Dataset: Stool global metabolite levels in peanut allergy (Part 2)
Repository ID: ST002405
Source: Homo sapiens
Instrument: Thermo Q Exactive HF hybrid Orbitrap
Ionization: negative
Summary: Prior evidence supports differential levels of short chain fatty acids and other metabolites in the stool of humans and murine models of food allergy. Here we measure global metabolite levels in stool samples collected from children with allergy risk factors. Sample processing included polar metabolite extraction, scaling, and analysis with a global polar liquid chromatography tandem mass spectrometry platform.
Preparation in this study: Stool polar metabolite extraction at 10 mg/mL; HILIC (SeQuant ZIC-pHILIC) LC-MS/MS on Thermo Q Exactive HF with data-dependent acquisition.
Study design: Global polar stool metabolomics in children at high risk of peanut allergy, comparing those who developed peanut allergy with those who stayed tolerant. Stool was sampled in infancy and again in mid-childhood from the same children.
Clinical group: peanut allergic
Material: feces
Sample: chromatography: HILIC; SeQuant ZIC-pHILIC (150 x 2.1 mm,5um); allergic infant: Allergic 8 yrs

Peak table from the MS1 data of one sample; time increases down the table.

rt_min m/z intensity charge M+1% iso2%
5.54 290.0626 1.4e5 - - -
5.54 157.1229 1.3e5 - - -
5.54 129.0549 9.0e4 - - -
5.54 212.0324 7.3e4 - - -
5.54 299.0705 5.3e4 - - -
5.54 114.5693 4.8e4 - - -
5.54 210.0879 4.6e4 - - -
5.54 172.0608 4.4e4 - - -
5.56 174.0765 1.8e5 - - -
5.56 394.0921 1.0e5 1 10 -
5.56 103.9977 5.3e4 - - -
5.56 183.1020 5.0e4 - - -
5.56 235.1701 4.8e4 - - -
5.56 214.1273 4.8e4 - - -
5.56 271.0570 4.5e4 - - -
5.58 171.1019 8.1e4 - - -
5.58 126.9963 6.1e4 - - -
5.58 153.0665 5.8e4 - - -
5.58 215.1032 5.6e4 - - -
5.58 258.1544 5.2e4 - - -
5.58 164.0712 4.5e4 - - -
5.61 213.0875 1.3e5 - - -
5.61 122.0486 9.8e4 - - -
5.61 136.9904 5.4e4 - - -
5.61 246.1344 4.9e4 - - -
5.61 271.1551 4.9e4 - - -
5.63 255.0885 2.1e5 - - -
5.63 246.1185 1.4e5 - - -
5.63 138.0188 1.2e5 - - -
5.63 298.6346 9.8e4 - - -
5.63 190.0988 6.1e4 - - -
5.63 105.9350 4.7e4 - - -
5.65 209.0814 1.5e5 - - -
5.65 161.0450 1.4e5 - - -
5.65 121.9999 1.0e5 - - -
5.65 190.0040 6.3e4 - - -
5.65 116.9337 4.4e4 - - -
5.67 111.0402 3.0e5 - - -
5.67 149.0602 1.2e5 - - -
5.67 147.0657 1.0e5 - - -
5.67 424.1029 8.4e4 - - -
5.67 251.1035 5.8e4 - - -
5.67 127.0757 5.3e4 - - -
5.67 199.1698 4.8e4 - - -
5.69 111.0392 1.9e5 - - -
5.69 136.9906 1.1e5 - - -
5.69 135.0115 7.8e4 - - -
5.69 182.0455 7.6e4 - - -
5.69 343.2123 7.3e4 - - -
5.69 98.0237 6.1e4 - - -
5.69 165.9787 5.8e4 - - -
5.69 171.5402 4.8e4 - - -
5.72 161.0450 2.0e5 - - -
5.72 146.0606 1.0e5 - - -
5.72 429.1546 5.6e4 - - -
5.72 133.0011 4.5e4 - - -
5.72 98.9660 4.4e4 - - -
5.74 114.9354 1.1e5 - - -
5.74 320.0734 8.5e4 - - -
5.74 225.0875 5.9e4 - - -
5.74 220.0646 5.1e4 - - -
5.74 116.0709 4.8e4 - - -
5.77 203.0556 5.4e4 - - -
5.77 163.0411 5.3e4 - - -
5.77 275.0966 4.5e4 - - -
5.79 164.9858 3.1e5 - - -
5.79 103.0390 3.1e5 - - -
5.79 123.9014 1.0e5 - - -
5.79 267.1463 9.2e4 - - -
5.79 168.0134 7.9e4 - - -
5.79 272.1616 7.7e4 - - -
5.79 92.0205 6.4e4 - - -
5.79 285.0549 5.5e4 - - -
5.79 178.5948 4.9e4 - - -
5.79 98.0238 4.3e4 - - -
5.81 257.0779 2.4e5 1 16 -
5.81 227.1034 1.7e5 1 15 -
5.81 195.0018 1.4e5 - - -
5.81 343.0853 1.2e5 - - -
5.81 115.0756 1.0e5 - - -
5.81 138.0191 8.3e4 - - -
5.81 219.0805 8.1e4 - - -
5.81 163.0431 6.8e4 - - -
5.81 231.0507 6.2e4 - - -
5.81 133.0013 5.3e4 - - -
5.81 95.9792 5.1e4 - - -
5.81 173.0815 4.8e4 - - -
5.84 112.0163 2.3e5 - - -
5.84 208.5770 1.8e5 - - -
5.84 101.0234 4.8e4 - - -
5.84 167.0458 4.6e4 - - -
5.84 124.0397 4.4e4 - - -
5.86 151.0119 2.9e5 - - -
5.86 417.1588 2.0e5 1 27 -
5.86 87.0298 1.6e5 - - -
5.86 325.1252 1.6e5 - - -
5.86 358.1982 1.3e5 - - -
5.86 143.0456 1.2e5 - - -
5.86 121.0287 1.1e5 - - -
5.86 236.0560 1.0e5 - - -
